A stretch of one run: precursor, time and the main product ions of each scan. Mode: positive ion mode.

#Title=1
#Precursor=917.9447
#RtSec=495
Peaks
119.049,578
120.080,783
121.086,308
129.103,1000
130.063,243
136.077,554
157.131,372
183.150,508
186.128,224
204.130,279
215.142,339
221.126,231
227.175,250
233.165,224
235.146,258
242.147,463
244.093,418
249.124,286
262.106,224
276.132,229
298.215,227
313.183,255
314.119,234
315.132,573
326.171,282
327.171,229
372.220,279
422.232,224
428.215,241
589.317,231
611.353,231
631.333,348
794.412,277
800.409,289
864.222,298
886.413,317

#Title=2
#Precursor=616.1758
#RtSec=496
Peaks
156.946,87
166.099,81
174.098,72
188.103,81
229.040,77
230.930,82
262.889,72
268.945,70
269.932,72
284.937,83
286.104,72
320.993,70
328.950,75
339.223,77
373.803,70
376.439,72
402.699,72
411.227,79
430.942,70
438.494,73
444.491,79
451.204,79
464.980,81
468.174,82
475.987,73
476.035,81
498.144,147
513.258,93
522.993,82
555.159,182
557.161,380
558.169,133
572.241,82
581.298,75
614.174,83
616.178,1000

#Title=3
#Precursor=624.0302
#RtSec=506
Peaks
393.971,29
413.976,21
455.987,21
475.993,31
477.989,52
540.004,109
541.007,20
558.016,33
622.030,1000
624.033,22

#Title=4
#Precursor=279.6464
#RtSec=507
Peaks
49.903,110
76.035,100
97.969,100
104.107,432
105.929,100
106.991,99
110.976,132
112.990,376
118.922,272
122.913,104
125.001,244
130.025,96
136.931,416
139.035,113
143.039,118
147.013,109
148.029,96
154.941,246
162.946,382
163.951,241
166.939,94
167.042,99
180.955,332
184.072,1000
184.950,146
185.084,163
190.898,99
192.955,204
198.968,128
210.969,154
216.983,119
217.988,119
224.136,109
235.104,122
235.168,96
236.911,94

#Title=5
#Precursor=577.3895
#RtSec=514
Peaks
109.033,66
138.031,64
139.075,59
148.972,63
152.060,62
157.061,63
173.002,64
181.028,72
202.018,62
207.999,59
212.133,64
216.995,73
240.094,67
247.998,63
248.158,62
309.295,61
313.263,70
316.810,65
341.010,66
341.051,67
346.234,73
347.090,67
352.906,62
363.995,62
367.656,72
387.176,69
412.010,65
430.703,65
443.937,59
449.206,78
457.964,76
460.361,64
462.443,69
467.119,62
467.202,100
577.391,1000

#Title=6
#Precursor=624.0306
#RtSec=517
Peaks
331.952,24
393.970,38
415.971,29
455.988,31
475.992,34
477.990,52
540.004,134
541.008,23
558.015,53
622.029,1000
624.035,26

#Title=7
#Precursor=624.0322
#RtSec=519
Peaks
393.971,31
415.973,32
455.985,34
475.992,36
477.987,60
540.006,115
541.009,23
558.018,45
622.029,1000
624.031,28

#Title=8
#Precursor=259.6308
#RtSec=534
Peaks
97.953,57
102.923,59
104.110,52
118.921,266
119.924,52
120.939,54
122.908,70
131.028,72
136.931,1000
140.922,95
140.955,52
143.004,61
149.183,54
150.057,65
150.941,64
154.941,370
156.919,55
161.052,62
162.948,64
168.046,65
172.950,137
174.085,64
174.942,52
175.954,94
177.985,53
186.083,73
192.956,62
193.090,54
194.148,54
194.869,60
194.956,68
198.010,71
200.984,60
203.092,53
207.008,60
211.974,53

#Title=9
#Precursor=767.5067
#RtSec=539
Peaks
136.075,109
156.075,204
184.071,163
187.017,120
205.005,124
240.132,109
242.005,107
243.145,104
268.153,104
271.753,117
300.124,130
302.110,107
314.201,104
315.211,115
345.087,107
358.212,107
370.198,133
414.223,104
483.761,109
488.962,111
497.231,111
519.236,174
523.390,117
539.276,120
540.001,126
556.568,111
560.735,106
630.957,143
660.735,117
683.696,111
685.851,117
694.878,124
720.720,107
733.854,135
753.293,106
767.511,1000

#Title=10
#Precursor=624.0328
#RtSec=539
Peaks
393.971,30
413.974,23
415.974,24
455.987,22
475.992,29
477.988,41
540.005,122
558.015,51
622.029,1000
624.036,28

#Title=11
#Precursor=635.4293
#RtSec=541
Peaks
104.106,87
105.061,34
130.998,38
133.104,34
139.031,44
142.932,34
144.081,44
184.071,49
217.750,47
228.977,35
245.950,52
257.828,38
326.205,43
331.159,34
383.364,38
384.210,38
400.948,36
405.760,44
410.222,35
411.364,34
460.011,47
466.023,42
466.788,39
474.222,43
475.198,38
486.760,41
497.555,37
503.405,47
519.141,34
519.699,36
521.252,39
523.594,37
534.641,34
622.025,47
632.077,47
635.430,1000

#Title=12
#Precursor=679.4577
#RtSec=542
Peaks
119.079,89
162.926,82
169.909,83
187.073,98
227.093,86
228.133,99
284.286,98
313.150,111
315.967,109
321.264,86
334.376,102
345.061,84
349.240,82
363.190,82
379.167,118
394.190,100
412.831,89
424.928,80
428.208,89
441.262,83
453.512,95
463.166,109
464.980,80
477.365,105
488.258,102
499.183,82
541.145,95
572.646,82
601.080,83
611.818,92
622.025,179
647.071,83
654.168,87
657.343,87
675.856,84
679.457,1000

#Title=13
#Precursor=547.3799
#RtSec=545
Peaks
98.984,49
124.998,52
133.095,72
142.937,52
156.934,53
163.025,58
166.061,78
168.964,63
184.073,161
192.966,54
204.968,52
210.966,52
230.900,51
233.922,60
292.304,50
301.923,68
307.223,50
320.198,51
327.998,55
340.228,51
359.049,63
374.057,51
393.223,55
436.181,54
441.210,70
446.234,51
451.209,58
457.194,51
459.225,86
460.207,58
461.733,58
474.747,71
477.209,61
485.257,64
545.312,78
547.380,1000

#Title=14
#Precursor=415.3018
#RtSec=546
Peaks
119.082,52
120.911,49
133.061,53
136.921,201
143.957,55
151.063,59
154.936,122
156.932,64
158.975,65
172.942,94
181.089,47
192.074,65
193.062,56
197.124,50
197.977,50
209.939,56
214.963,48
219.191,47
253.184,54
257.065,62
261.214,53
268.880,47
270.917,65
287.149,55
313.202,51
331.209,60
333.135,65
336.928,54
347.008,48
351.155,124
357.184,55
369.160,83
370.179,52
392.867,51
412.337,56
415.300,1000

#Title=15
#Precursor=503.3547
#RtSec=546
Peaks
104.108,100
112.928,56
129.105,50
133.974,58
146.994,55
195.001,56
205.165,62
206.127,55
228.030,50
229.987,53
231.072,54
242.160,58
248.102,55
275.086,58
299.869,64
320.825,54
324.228,49
326.173,51
339.282,77
347.903,54
355.817,53
361.111,49
365.310,55
388.219,49
401.076,59
402.811,49
421.701,52
439.158,53
442.157,51
459.245,125
460.224,89
460.253,82
477.191,51
483.507,61
493.271,62
503.354,1000

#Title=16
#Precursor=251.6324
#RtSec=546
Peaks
58.888,148
100.986,151
118.920,586
124.913,94
127.004,132
136.930,1000
149.938,136
154.940,263
156.974,165
157.945,92
158.924,127
160.915,104
164.980,115
171.920,141
172.949,240
174.950,101
176.946,127
177.914,120
177.935,146
178.961,94
179.110,134
179.996,136
184.950,92
190.942,113
190.966,92
193.966,120
196.085,146
197.876,127
204.927,101
211.977,99
213.986,101
218.790,104
224.909,92
232.876,96
241.881,115
245.111,104

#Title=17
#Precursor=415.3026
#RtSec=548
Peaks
136.923,307
142.961,83
147.885,76
170.904,72
171.039,75
176.896,107
184.076,129
192.888,93
193.007,91
193.957,93
201.165,93
207.948,82
209.057,79
211.910,72
227.885,82
228.980,112
236.844,89
243.093,87
266.919,79
269.912,89
282.935,73
285.085,107
288.881,87
313.167,75
322.052,72
325.017,73
328.994,80
333.172,83
334.132,73
339.212,77
340.929,82
350.066,72
369.165,122
372.169,90
383.087,82
415.301,1000

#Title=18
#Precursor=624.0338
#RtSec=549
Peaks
393.969,24
455.990,25
475.993,35
477.988,41
540.005,110
558.016,44
622.028,1000
624.030,24

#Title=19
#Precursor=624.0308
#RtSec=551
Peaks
393.970,33
455.984,32
475.991,23
477.988,49
540.005,105
541.008,21
558.017,36
622.028,1000
624.034,29

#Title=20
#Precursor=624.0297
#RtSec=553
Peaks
393.970,26
413.978,24
455.986,23
475.993,33
477.988,49
540.005,123
541.007,22
558.017,35
622.029,1000
624.032,28

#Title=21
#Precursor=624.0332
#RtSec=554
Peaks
393.969,24
413.976,21
455.988,22
475.994,29
477.988,48
540.005,136
558.016,40
622.029,1000
624.032,29

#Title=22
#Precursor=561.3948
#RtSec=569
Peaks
173.084,75
184.066,79
214.995,76
220.126,86
223.166,98
240.950,79
242.104,78
310.931,76
311.160,79
319.198,86
330.931,89
335.163,76
336.019,80
342.994,82
345.191,74
358.875,80
364.777,95
397.457,88
426.061,97
444.391,88
462.760,75
463.205,75
463.942,76
475.232,78
477.496,83
481.295,98
496.233,79
498.070,84
502.249,74
509.128,95
512.141,74
517.361,86
541.988,83
546.347,82
559.003,79
561.396,1000

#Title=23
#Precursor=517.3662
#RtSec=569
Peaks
98.988,48
101.951,49
131.089,57
145.015,46
150.003,55
154.940,46
175.113,49
201.123,50
252.965,46
259.996,59
274.100,58
278.142,52
279.185,45
280.940,51
292.921,59
296.015,52
303.229,47
307.869,45
310.971,54
317.012,48
321.093,59
321.656,52
347.372,46
349.184,45
358.111,50
362.072,57
391.780,54
409.268,46
412.847,53
418.161,57
430.765,46
441.007,48
459.247,69
461.074,52
477.239,52
517.369,1000

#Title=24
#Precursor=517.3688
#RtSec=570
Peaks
104.106,48
132.996,56
155.002,48
174.898,60
181.012,68
183.012,54
184.072,92
187.070,53
213.931,60
216.890,51
222.943,50
224.936,60
280.820,49
299.810,54
303.929,69
321.971,62
346.923,50
347.787,54
356.045,52
359.022,60
361.168,51
381.181,50
391.811,50
391.882,52
393.132,59
409.272,52
437.158,56
439.992,56
453.304,56
457.079,52
457.228,50
474.768,50
475.488,68
477.165,55
479.176,49
517.368,1000

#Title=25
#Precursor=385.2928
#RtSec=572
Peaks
128.988,60
149.130,81
194.026,84
198.981,91
201.162,60
211.979,60
214.872,86
215.874,64
223.062,65
233.885,62
235.089,64
235.122,63
242.968,72
245.937,84
247.942,62
262.918,57
268.847,61
270.999,69
272.153,62
274.054,60
275.896,72
279.062,71
290.002,125
296.899,58
305.931,71
313.942,58
316.884,64
341.229,60
342.239,68
346.208,64
355.948,94
364.964,68
372.992,84
383.184,84
383.266,58
385.293,1000

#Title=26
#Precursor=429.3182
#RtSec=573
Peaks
97.099,58
109.105,69
113.002,61
166.094,58
166.166,48
169.027,50
202.913,48
210.894,50
213.946,49
220.058,47
222.896,109
223.946,47
238.061,50
261.143,62
272.071,53
281.952,62
284.058,51
296.991,50
304.932,55
305.197,62
307.349,66
315.211,63
320.964,49
329.817,52
335.210,64
338.875,59
343.053,48
355.419,55
367.081,51
367.966,48
374.165,48
384.038,46
385.400,52
414.810,56
427.316,47
429.318,1000

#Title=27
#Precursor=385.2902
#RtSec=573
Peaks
144.928,60
146.972,56
153.031,69
174.884,60
176.914,61
204.900,61
217.101,68
237.113,64
240.836,70
241.046,75
241.844,64
246.968,64
253.897,93
257.043,62
261.919,60
263.044,60
264.907,85
267.944,62
268.000,64
273.029,65
296.937,62
297.898,67
299.869,59
302.020,61
302.868,64
311.961,63
314.215,60
315.857,67
323.211,61
332.962,59
341.080,68
342.780,59
366.330,60
370.988,59
373.964,56
385.290,1000

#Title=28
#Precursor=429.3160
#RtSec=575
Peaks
102.944,47
103.037,64
130.048,47
136.065,57
144.105,57
152.994,55
157.008,48
169.019,44
170.026,57
192.955,57
197.084,54
200.917,55
216.881,55
216.981,57
230.909,52
233.845,56
234.126,45
241.102,46
244.046,51
261.121,51
296.196,54
311.125,59
315.279,53
317.168,51
321.210,49
330.356,51
336.176,54
340.224,53
342.231,64
367.153,49
381.021,54
383.964,48
399.757,59
405.164,50
414.429,51
429.318,1000

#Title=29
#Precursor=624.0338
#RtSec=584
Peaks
393.972,31
455.987,28
475.993,28
477.988,48
540.006,124
558.014,40
622.029,1000
624.030,24

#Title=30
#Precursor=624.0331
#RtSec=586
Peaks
393.970,25
415.973,21
455.985,20
475.991,25
477.990,45
540.004,117
558.015,43
622.029,1000
624.032,30

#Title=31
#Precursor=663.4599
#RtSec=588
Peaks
120.081,150
168.067,125
184.075,210
189.125,117
193.065,140
210.115,129
213.102,133
231.099,121
244.961,121
274.898,117
312.134,119
341.017,131
341.117,112
353.953,123
385.135,131
417.478,119
426.077,123
449.279,137
456.204,121
461.198,117
462.824,117
467.873,140
490.226,123
505.139,117
523.713,121
524.210,129
525.007,121
531.370,123
537.789,117
539.979,121
564.517,146
583.210,121
597.304,115
612.946,117
622.034,731
663.464,1000

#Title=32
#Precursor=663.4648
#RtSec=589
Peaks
124.083,95
129.101,78
133.088,75
161.130,72
183.125,80
184.072,182
210.129,86
214.117,68
219.150,76
254.125,91
325.886,69
330.949,76
345.931,68
355.847,69
360.725,72
375.448,76
396.208,75
433.856,87
433.980,70
465.233,104
470.191,68
485.592,93
489.270,74
514.079,78
515.181,68
520.489,75
525.003,86
527.395,81
535.055,69
554.256,80
588.263,73
602.017,96
622.027,252
631.842,86
653.048,81
663.464,1000

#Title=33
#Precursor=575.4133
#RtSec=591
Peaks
97.995,55
131.085,61
141.092,54
150.929,61
152.050,62
161.069,86
184.073,79
213.943,57
251.995,54
274.941,68
328.846,70
333.085,59
339.864,70
342.942,67
368.050,62
378.369,63
392.173,62
394.202,61
394.850,95
405.977,59
410.855,67
434.370,56
437.212,72
441.387,55
453.465,60
459.149,53
475.245,56
489.241,104
492.599,57
493.289,65
502.753,54
511.191,59
525.714,54
536.193,54
542.182,62
575.408,1000

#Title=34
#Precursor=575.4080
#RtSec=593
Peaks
102.061,56
170.091,83
184.067,62
221.045,81
225.085,49
262.989,64
271.087,51
271.851,52
288.969,64
289.118,52
294.073,52
313.270,52
319.896,54
321.214,53
338.215,56
346.053,50
349.300,56
349.400,66
352.934,57
357.866,51
366.814,51
377.842,50
381.387,50
389.321,58
437.175,55
445.708,52
451.209,51
452.791,64
492.139,54
504.397,51
515.154,51
529.005,51
553.269,57
553.754,70
562.212,51
575.411,1000

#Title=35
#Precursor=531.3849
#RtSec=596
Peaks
89.063,36
150.948,66
161.077,35
168.952,55
172.903,37
186.938,45
186.967,38
210.975,33
224.959,36
262.983,37
271.874,48
287.203,36
295.047,32
303.911,36
313.203,33
319.910,33
327.911,39
331.384,33
338.867,32
339.960,39
342.887,34
353.108,39
366.833,34
392.075,35
403.431,33
417.055,37
418.951,33
420.174,46
422.503,43
425.211,32
447.189,33
457.202,75
468.816,34
475.216,36
510.013,42
531.385,1000

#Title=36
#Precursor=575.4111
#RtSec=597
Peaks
95.087,23
133.081,33
168.961,23
234.984,28
237.073,22
318.928,25
319.906,28
322.038,27
322.185,26
322.986,28
335.943,32
335.979,23
349.798,26
358.932,22
372.024,24
389.090,25
408.254,29
415.512,22
424.928,24
427.990,23
439.133,25
441.747,31
445.041,33
466.894,23
469.368,29
470.960,24
474.755,24
477.296,28
497.812,31
512.060,24
514.459,28
514.802,22
515.077,24
532.131,28
573.289,27
575.409,1000

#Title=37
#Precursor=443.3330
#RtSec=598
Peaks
131.000,54
134.920,52
136.922,97
140.919,52
141.968,47
144.988,51
151.979,74
154.933,103
155.873,56
159.002,67
171.032,58
175.992,50
192.959,51
214.913,64
228.024,57
232.833,65
243.059,54
261.132,53
273.202,51
274.902,55
285.949,66
288.868,52
291.981,49
319.198,57
323.228,55
340.232,48
342.228,55
342.891,48
355.217,49
359.248,76
363.038,56
374.350,56
379.171,70
418.220,50
434.267,49
443.332,1000

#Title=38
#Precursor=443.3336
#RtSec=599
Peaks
99.987,45
136.921,87
148.940,54
172.941,137
176.005,50
183.031,56
193.060,49
199.031,44
210.981,55
263.015,47
267.951,44
277.100,46
281.220,51
282.965,48
291.920,59
295.197,50
298.922,50
300.241,49
309.800,48
318.790,44
330.074,49
334.223,59
337.206,48
346.842,49
348.033,68
351.069,54
359.204,45
371.724,52
376.127,52
381.787,53
383.196,44
386.210,48
390.264,47
393.380,48
421.178,50
443.333,1000

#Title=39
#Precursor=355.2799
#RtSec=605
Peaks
119.088,110
124.902,93
130.934,74
136.055,74
149.979,93
151.007,79
152.950,75
157.897,85
162.129,91
172.968,78
175.910,96
177.078,82
185.899,75
202.959,78
211.053,79
212.983,81
214.869,85
222.943,88
223.922,103
224.154,78
224.995,82
230.038,74
249.907,94
263.238,81
264.237,78
265.273,82
278.962,85
281.040,110
283.173,109
283.964,87
296.326,113
313.205,81
327.076,87
333.808,74
334.864,74
355.279,1000

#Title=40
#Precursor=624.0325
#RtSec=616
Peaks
393.970,34
415.972,30
455.984,29
475.993,29
477.987,53
540.004,127
541.006,20
558.015,43
622.028,1000
624.033,35

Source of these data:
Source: Homo sapiens
Instrument: maXis
Sample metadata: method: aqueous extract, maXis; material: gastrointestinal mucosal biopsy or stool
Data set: Human dataset
